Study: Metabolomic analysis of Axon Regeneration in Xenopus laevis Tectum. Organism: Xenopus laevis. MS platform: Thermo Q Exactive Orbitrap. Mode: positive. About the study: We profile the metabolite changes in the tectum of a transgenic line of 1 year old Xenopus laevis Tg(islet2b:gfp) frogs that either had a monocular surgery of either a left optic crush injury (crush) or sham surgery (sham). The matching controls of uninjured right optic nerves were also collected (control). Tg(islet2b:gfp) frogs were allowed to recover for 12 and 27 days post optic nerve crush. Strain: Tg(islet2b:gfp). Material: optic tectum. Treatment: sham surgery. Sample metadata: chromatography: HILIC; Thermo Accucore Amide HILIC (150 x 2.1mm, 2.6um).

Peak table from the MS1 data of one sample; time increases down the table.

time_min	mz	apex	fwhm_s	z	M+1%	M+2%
2.51	184.1709	1.5e5	5	-	-	-
2.51	150.1274	1.5e5	6	-	-	-
2.51	174.1485	1.5e5	4	-	-	-
2.51	151.1227	1.5e5	5	-	-	-
2.51	393.2082	1.4e5	4	-	-	-
2.51	342.3358	1.4e5	4	-	-	-
2.51	533.3863	1.4e5	6	-	-	-
2.51	222.1694	1.4e5	6	-	-	-
2.51	275.1383	1.4e5	5	-	-	-
2.51	109.0762	1.4e5	4	-	-	-
2.51	497.2344	1.4e5	5	-	-	-
2.51	330.3147	1.4e5	4	-	-	-
2.51	493.3122	1.3e5	5	-	-	-
2.51	421.3161	1.3e5	5	-	-	-
2.51	374.3407	1.3e5	5	-	-	-
2.51	272.2940	1.3e5	5	-	-	-
2.51	375.1610	1.3e5	6	-	-	-
2.51	625.3905	1.2e5	4	-	-	-
2.51	143.1176	1.2e5	5	-	-	-
2.51	122.0964	1.2e5	6	-	-	-
2.51	128.1433	1.2e5	4	-	-	-
2.51	197.1644	1.2e5	5	-	-	-
2.51	301.0744	1.2e5	5	-	-	-
2.51	154.0972	1.2e5	4	-	-	-
2.51	320.2939	1.2e5	6	-	-	-
2.51	302.2835	1.2e5	5	-	-	-
2.51	328.3201	1.2e5	4	-	-	-
2.51	230.1646	1.1e5	5	-	-	-
2.51	289.1403	1.1e5	4	-	-	-
2.51	268.2110	1.1e5	6	-	-	-
2.51	130.1225	1.1e5	4	-	-	-
2.51	242.2472	1.1e5	7	-	-	-
2.51	405.0522	1.1e5	4	-	-	-
2.51	541.2608	1.1e5	4	-	-	-
2.51	465.2602	1.1e5	4	-	-	-
2.51	414.2142	1.1e5	5	-	-	-
2.51	179.1539	1.1e5	5	-	-	-
2.51	216.1953	1.1e5	4	-	-	-
2.51	270.3147	1.0e5	5	-	-	-
2.51	117.1023	1.0e5	5	-	-	-
2.51	108.0809	1.0e5	5	-	-	-
2.51	449.2860	1.0e5	5	-	-	-
2.51	99.0920	1.0e5	4	-	-	-
2.51	398.2403	1.0e5	4	-	-	-
2.51	203.1750	9.9e4	6	-	-	-
2.51	294.2784	9.8e4	7	-	-	-
2.51	215.1175	9.7e4	5	-	-	-
2.51	157.1696	9.7e4	5	-	-	-
2.51	495.0890	9.6e4	6	-	-	-
2.51	581.3644	9.5e4	5	-	-	-
2.51	199.1622	9.5e4	5	-	-	-
2.51	479.0945	9.3e4	4	-	-	-
2.51	773.4428	9.3e4	5	1	71	-
2.51	158.9638	9.3e4	6	-	-	-
2.51	310.2731	9.2e4	5	-	-	-
2.51	101.1076	9.1e4	4	-	-	-
2.51	254.2835	9.0e4	4	-	-	-
2.51	753.5167	8.7e4	5	-	-	-
2.51	286.3097	8.6e4	5	-	-	-
2.51	312.3616	8.6e4	5	-	-	-
2.51	162.1274	8.6e4	4	-	-	-
2.51	228.1953	8.5e4	5	-	-	-
2.51	196.1077	8.4e4	8	-	-	-
2.51	425.2860	8.4e4	7	-	-	-
2.51	239.1482	8.3e4	6	-	-	-
2.51	527.3101	8.2e4	6	-	-	-
2.51	277.0771	8.1e4	5	-	-	-
2.51	165.1019	8.1e4	4	-	-	-
2.51	129.1385	8.1e4	5	-	-	-
2.51	479.3578	8.0e4	5	-	-	-
2.51	90.9770	8.0e4	7	-	-	-
2.51	172.1328	7.9e4	4	-	-	-
2.51	94.0655	7.8e4	4	-	-	-
2.51	585.2868	7.7e4	5	-	-	-
2.51	482.4037	7.7e4	6	-	-	-
2.51	169.1695	7.6e4	5	-	-	-
2.51	123.0552	7.6e4	4	-	-	-
2.51	511.0843	7.5e4	5	-	-	-
2.51	328.2319	7.3e4	6	-	-	-
2.51	81.9883	7.2e4	6	-	-	-
2.51	230.1761	7.2e4	6	-	-	-
2.52	154.0720	3.9e5	5	-	-	-
2.54	195.0984	4.5e5	5	1	8	-
2.54	391.1922	3.9e5	6	1	32	-
2.54	200.0538	3.4e5	4	-	-	-
2.54	215.1249	2.5e5	6	-	-	-
2.54	156.0418	2.4e5	6	-	-	-
2.54	173.0781	1.3e5	6	-	-	-
2.54	240.1799	1.3e5	6	-	-	-
2.54	250.2006	1.2e5	5	-	-	-
2.54	296.2423	9.7e4	5	-	-	-
2.54	113.1093	8.2e4	6	-	-	-
2.54	123.0916	7.5e4	7	-	-	-
2.65	114.1112	1.3e5	4	-	-	-
2.66	88.1124	7.2e5	4	1	14	-
2.70	100.1123	3.5e5	10	-	-	-
2.70	95.0607	3.5e5	4	-	-	-
2.70	85.0765	3.1e5	5	-	-	-
2.70	81.0452	1.9e5	5	-	-	-
2.70	123.0791	1.7e5	5	-	-	-
2.70	94.0655	9.3e4	5	-	-	-
2.70	99.0920	9.3e4	4	-	-	-
2.70	101.1076	8.9e4	5	-	-	-
2.70	108.0809	8.8e4	4	-	-	-
2.71	796.5395	1.1e5	14	1	55	-
2.75	273.0836	1.8e5	9	-	-	-
2.75	113.1051	8.4e4	5	-	-	-
2.78	121.0161	1.0e5	6	-	-	-
2.80	488.3569	2.5e5	13	1	34	-
2.80	87.0920	1.5e5	5	-	-	-
2.80	729.4163	1.4e5	5	1	34	-
2.80	115.1230	7.3e4	9	-	-	-
2.82	136.0616	7.0e5	10	-	-	-
2.82	141.1019	7.0e5	4	1	9	-
2.82	273.1664	6.9e5	7	1	12	-
2.82	353.1443	6.8e5	10	1	30	-
2.82	139.1227	6.8e5	4	1	7	-
2.82	217.1042	6.5e5	4	-	-	-
2.82	178.0719	6.1e5	8	1	7	-
2.82	256.2992	6.1e5	5	1	17	-
2.82	195.0985	6.1e5	4	1	6	-
2.82	118.0863	6.1e5	4	-	-	-
2.82	154.0720	5.9e5	13	1	6	-
2.82	200.0538	5.8e5	4	-	-	-
2.82	263.0882	5.7e5	10	1	23	8
2.82	141.1383	5.0e5	10	1	7	-
2.82	182.1284	4.9e5	4	1	13	-
2.82	620.4352	4.8e5	10	1	35	7
2.82	576.4090	4.7e5	10	1	29	7
2.82	181.1331	4.7e5	10	1	13	14
2.82	316.2110	4.5e5	13	1	20	-
2.82	195.1488	4.5e5	13	1	9	7
2.82	153.1383	4.5e5	10	1	9	21
2.82	219.1487	4.2e5	8	-	-	-
2.82	130.1589	4.1e5	10	1	11	-
2.82	261.1302	3.9e5	4	1	12	-
2.82	532.3829	3.9e5	13	-	-	-
2.82	664.4612	3.8e5	10	1	37	8
2.82	391.1922	3.8e5	8	1	23	-
2.82	169.1332	3.7e5	4	1	9	-
2.82	196.1440	3.5e5	4	1	9	-
2.82	324.1502	3.5e5	10	1	19	-
2.82	144.9819	3.5e5	6	-	-	-
2.82	344.2269	3.3e5	10	-	-	-
2.82	224.1752	3.3e5	4	-	-	-
2.82	300.2009	3.3e5	10	1	10	-
2.82	352.1814	3.3e5	10	1	23	-
2.82	116.1070	3.2e5	4	-	-	-
2.82	296.2940	3.2e5	6	1	21	-
2.82	388.2529	3.1e5	10	1	19	-
2.82	597.3382	3.1e5	6	1	25	-
2.82	124.0868	3.1e5	4	-	-	-
2.82	313.1976	3.0e5	4	1	17	-
2.82	432.2791	2.9e5	10	-	-	-
2.82	118.1227	2.9e5	10	-	-	-
2.82	708.4873	2.9e5	13	-	-	-
2.82	196.2055	2.9e5	14	1	15	-
2.82	305.1562	2.8e5	7	-	-	-
2.82	346.3094	2.7e5	7	1	22	-
2.82	129.1021	2.7e5	6	-	-	-
2.82	215.1249	2.6e5	4	-	-	-
2.82	553.3121	2.6e5	6	1	22	-
2.82	205.0789	2.6e5	8	-	-	-
2.82	277.1133	2.6e5	4	1	20	-
2.82	178.1335	2.5e5	13	-	-	-
2.82	256.1747	2.5e5	13	-	-	-
2.82	641.3644	2.3e5	7	1	36	-
2.82	127.1229	2.3e5	4	-	-	-
2.82	312.2888	2.3e5	6	1	19	-
2.82	321.1301	2.3e5	4	-	-	-
2.82	685.3905	2.2e5	6	1	37	-
2.82	348.2094	2.2e5	10	1	21	-
2.82	389.1765	2.2e5	6	1	35	-
2.82	308.2422	2.2e5	8	1	20	-
2.82	259.1435	2.1e5	10	-	-	-
2.82	233.0780	2.1e5	4	-	-	-
2.82	210.1484	2.1e5	4	-	-	-
2.82	193.1332	2.1e5	4	-	-	-
2.82	365.1562	2.1e5	5	-	-	-
2.82	409.1823	2.0e5	4	-	-	-
2.82	277.1041	2.0e5	5	-	-	-
2.82	158.1536	1.9e5	4	-	-	-
2.82	359.2215	1.9e5	6	-	-	-
2.82	202.1797	1.9e5	10	-	-	-
2.82	476.3052	1.9e5	10	1	24	-
2.82	144.1380	1.9e5	4	-	-	-
2.82	167.1175	1.9e5	4	-	-	-
2.82	243.1486	1.9e5	13	-	-	-
2.82	381.2160	1.8e5	4	-	-	-
2.82	240.1799	1.7e5	4	-	-	-
2.82	452.2662	1.7e5	6	-	-	-
2.82	520.3314	1.7e5	10	1	25	-
2.82	146.9800	1.6e5	6	-	-	-
2.82	114.1278	1.6e5	13	-	-	-
2.82	318.2913	1.6e5	4	-	-	-
2.82	230.1760	1.6e5	4	-	-	-
2.82	245.1279	1.6e5	3	-	-	-
2.82	314.3044	1.6e5	5	-	-	-
2.82	165.1383	1.6e5	9	-	-	-
2.82	331.2081	1.6e5	7	-	-	-
2.82	194.1284	1.5e5	4	-	-	-
2.82	453.2084	1.5e5	5	-	-	-
2.82	119.1179	1.5e5	4	-	-	-
2.82	509.2862	1.5e5	6	1	26	-
2.82	156.0418	1.5e5	3	-	-	-
2.82	348.3251	1.4e5	4	1	26	-
2.82	114.1044	1.4e5	5	-	-	-
2.82	203.1750	1.4e5	4	-	-	-
2.82	230.1646	1.4e5	4	-	-	-
2.82	346.2214	1.4e5	9	-	-	-
2.82	195.1223	1.4e5	4	-	-	-
2.82	336.2363	1.4e5	12	-	-	-
2.82	226.9509	1.3e5	8	-	-	-
2.82	270.2784	1.3e5	5	-	-	-
2.82	186.1482	1.3e5	6	-	-	-
2.82	222.1694	1.3e5	4	-	-	-
2.82	349.1822	1.3e5	7	-	-	-
2.82	136.1119	1.3e5	10	-	-	-
2.82	229.1330	1.3e5	6	-	-	-
2.82	444.3306	1.2e5	13	-	-	-
2.82	371.0913	1.2e5	10	-	-	-
2.82	116.1434	1.2e5	7	-	-	-
2.82	387.0861	1.2e5	9	1	25	-
2.82	280.2991	1.2e5	5	-	-	-
2.82	228.2680	1.2e5	4	-	-	-
2.82	255.1560	1.2e5	6	-	-	-
2.82	278.0664	1.2e5	12	2	31	-
2.82	140.0679	1.2e5	9	-	-	-
2.82	172.1692	1.2e5	5	-	-	-
2.82	564.3574	1.2e5	10	-	-	-
2.82	251.1846	1.2e5	8	-	-	-
2.82	212.1487	1.2e5	13	-	-	-
2.82	272.2576	1.2e5	7	-	-	-
2.82	268.2111	1.2e5	8	-	-	-
2.82	198.0973	1.2e5	7	-	-	-
2.82	289.1403	1.2e5	4	-	-	-
2.82	581.3643	1.2e5	5	-	-	-
2.82	250.2006	1.2e5	13	-	-	-
2.82	493.3120	1.2e5	7	1	43	-
2.82	375.1611	1.1e5	6	-	-	-
2.82	160.1328	1.1e5	4	-	-	-
2.82	151.1227	1.1e5	5	-	-	-
2.82	131.1177	1.1e5	10	-	-	-
2.82	393.2084	1.1e5	4	-	-	-
2.82	216.1953	1.1e5	4	-	-	-
2.82	213.1051	1.1e5	7	-	-	-
2.82	186.1848	1.1e5	4	-	-	-
2.82	537.3384	1.1e5	7	-	-	-
2.82	176.1390	1.1e5	6	-	-	-
2.82	773.4428	1.1e5	4	1	33	-
2.82	272.0995	1.1e5	7	-	-	-
2.82	228.2317	1.1e5	10	-	-	-
2.82	296.2423	1.1e5	8	-	-	-
2.82	318.2782	1.0e5	5	-	-	-
2.82	197.1643	1.0e5	4	-	-	-
2.82	188.1640	1.0e5	6	-	-	-
2.82	173.0781	9.9e4	6	-	-	-
2.82	342.3358	9.8e4	4	-	-	-
2.82	449.2861	9.8e4	4	-	-	-
2.82	375.1955	9.8e4	8	-	-	-
2.82	497.2344	9.7e4	7	-	-	-
2.82	109.0761	9.6e4	7	-	-	-
2.82	138.0425	9.6e4	8	-	-	-
2.82	154.0971	9.5e4	8	-	-	-
2.82	183.1488	9.5e4	7	-	-	-
2.82	122.0964	9.4e4	7	-	-	-
2.82	368.4240	9.4e4	7	-	-	-
2.82	123.0916	9.1e4	4	-	-	-
2.82	143.1176	9.1e4	7	-	-	-
2.82	155.1539	9.1e4	4	-	-	-
2.82	158.1285	9.0e4	4	-	-	-
2.82	170.1550	8.8e4	9	-	-	-
2.82	157.1696	8.5e4	10	-	-	-
2.82	150.1274	8.5e4	10	-	-	-
2.82	200.2004	8.5e4	7	-	-	-
2.82	133.0758	8.4e4	5	-	-	-
2.82	326.3772	8.4e4	9	-	-	-
2.82	753.5169	8.3e4	5	-	-	-
2.82	330.3146	8.3e4	5	-	-	-
2.82	270.3147	8.2e4	10	-	-	-
2.82	286.3096	8.2e4	7	-	-	-
2.82	210.1346	8.1e4	7	-	-	-
2.82	495.0892	8.0e4	10	1	24	-
2.82	374.3407	8.0e4	5	-	-	-
2.82	608.3834	7.9e4	10	-	-	-
2.82	465.2600	7.8e4	7	-	-	-
2.82	425.2860	7.7e4	7	-	-	-
2.82	214.2160	7.7e4	4	-	-	-
2.82	320.2939	7.7e4	7	-	-	-
2.82	220.1174	7.7e4	8	-	-	-
2.82	527.3100	7.7e4	9	-	-	-
2.82	272.1848	7.7e4	13	-	-	-
2.82	336.2735	7.6e4	10	-	-	-
2.82	239.1482	7.6e4	8	-	-	-
2.82	294.2784	7.5e4	6	-	-	-
2.82	171.1488	7.4e4	4	-	-	-
2.82	120.0808	7.4e4	9	-	-	-
2.82	393.2848	7.4e4	9	-	-	-
2.82	328.3201	7.3e4	7	-	-	-
2.87	105.1105	7.5e5	4	-	-	-
2.87	79.9902	6.6e5	4	-	-	-
2.87	380.2127	6.5e5	7	-	-	-
2.87	125.1072	6.0e5	4	-	-	-
2.87	239.2241	3.9e5	4	-	-	-
2.87	219.2061	1.4e5	4	-	-	-
2.87	241.2212	1.3e5	4	-	-	-
2.87	249.2529	8.1e4	4	-	-	-
3.05	285.3335	7.4e5	4	1	10	-
3.05	298.3095	7.2e5	4	1	18	-
3.05	806.5670	6.7e5	14	1	52	15
3.05	168.1127	6.3e5	4	1	9	-
3.05	337.2394	6.2e5	4	1	9	-
3.05	279.0924	5.9e5	4	1	15	-
3.05	116.1070	5.7e5	4	1	7	-
3.05	125.1072	5.5e5	4	-	-	-
3.05	182.1032	4.7e5	4	1	6	-
3.05	304.2988	4.6e5	4	1	19	-
3.05	132.1017	4.5e5	4	-	-	-
3.05	282.3146	3.7e5	4	1	19	-
3.05	360.3612	3.7e5	4	1	24	-
3.05	337.1452	3.7e5	4	1	21	-
3.05	300.3251	3.7e5	4	1	20	-
3.05	141.1018	3.3e5	4	1	7	-
3.05	239.2241	3.2e5	4	1	12	31
3.05	380.2125	3.2e5	4	1	25	-
3.05	256.2990	2.9e5	4	1	18	-
3.05	353.1441	2.9e5	4	-	-	-
3.05	167.1174	2.9e5	4	1	7	19
3.05	154.0719	2.7e5	4	-	-	-
3.05	175.0012	2.7e5	4	-	-	-
3.05	196.1439	2.7e5	4	1	9	-
3.05	273.1663	2.7e5	4	1	12	-
3.05	114.0662	2.7e5	4	-	-	-
3.05	126.1275	2.6e5	4	-	-	-
3.05	141.1382	2.6e5	4	-	-	-
3.05	182.1283	2.6e5	4	-	-	-
3.05	118.0862	2.5e5	4	-	-	-
3.05	178.0718	2.4e5	4	-	-	-
3.05	263.0880	2.4e5	4	1	22	-
3.05	159.0273	2.4e5	4	-	-	-
3.05	136.0615	2.2e5	4	-	-	-
3.05	195.0984	2.2e5	4	-	-	-
3.05	248.2212	2.2e5	4	1	12	-
3.05	144.9818	2.2e5	4	-	-	-
3.05	153.1382	2.1e5	4	-	-	-
3.05	217.1040	1.9e5	4	-	-	-
3.05	169.1331	1.9e5	4	-	-	-
3.05	200.1655	1.7e5	4	-	-	-
3.05	804.5511	1.6e5	13	1	58	-
3.05	138.0488	1.5e5	4	-	-	-
3.05	391.1920	1.5e5	4	1	31	-
3.05	488.3566	1.4e5	4	-	-	-
3.05	224.1750	1.4e5	4	-	-	-
3.05	832.5826	1.4e5	13	1	60	-
3.05	597.3379	1.3e5	4	1	25	-
3.05	296.2938	1.3e5	4	-	-	-
3.05	200.0537	1.3e5	4	-	-	-
3.05	324.1501	1.3e5	4	1	22	-
3.05	317.1485	1.3e5	4	-	-	-
3.05	352.1812	1.2e5	4	-	-	-
3.05	346.3093	1.2e5	4	-	-	-
3.05	305.1561	1.2e5	4	-	-	-
3.05	312.2886	1.1e5	4	-	-	-
3.05	878.5665	1.1e5	4	1	44	20
3.05	261.1300	1.1e5	4	-	-	-
3.05	193.1330	1.1e5	4	-	-	-
3.05	308.2421	1.1e5	4	-	-	-
3.05	641.3641	1.1e5	4	1	49	-
3.05	321.1299	1.1e5	4	-	-	-
3.05	129.1020	1.1e5	4	-	-	-
3.05	316.2108	1.0e5	4	-	-	-
3.05	553.3120	1.0e5	4	-	-	-
3.05	240.1798	9.9e4	4	-	-	-
3.05	205.0788	9.8e4	4	-	-	-
3.05	127.1228	9.8e4	4	-	-	-
3.05	181.1330	9.5e4	4	-	-	-
3.05	277.1132	9.5e4	4	1	22	-
3.05	365.1560	9.5e4	4	-	-	-
3.05	146.9799	9.3e4	4	-	-	-
3.05	685.3902	9.1e4	4	1	27	-
3.05	194.1283	9.1e4	4	-	-	-
3.05	314.3043	9.0e4	4	-	-	-
3.05	230.1645	8.7e4	4	-	-	-
3.05	277.1040	8.5e4	4	-	-	-
3.05	124.0868	8.3e4	4	-	-	-
3.05	409.1821	8.3e4	4	-	-	-
3.05	195.1486	8.3e4	4	-	-	-
3.05	270.2783	8.2e4	4	-	-	-
3.05	313.1974	8.0e4	4	-	-	-
3.05	389.1763	7.7e4	4	-	-	-
3.05	114.1277	7.5e4	4	-	-	-
3.05	212.1486	7.5e4	4	-	-	-
3.05	122.0963	7.4e4	4	-	-	-
3.05	202.1795	7.2e4	4	-	-	-
3.05	226.9508	7.2e4	4	-	-	-
3.08	86.0968	3.6e5	5	-	-	-
3.12	79.9902	5.1e5	4	-	-	-
3.12	88.1124	3.1e5	4	1	4	-
3.12	105.1105	2.9e5	4	-	-	-
3.12	95.0606	1.7e5	4	-	-	-
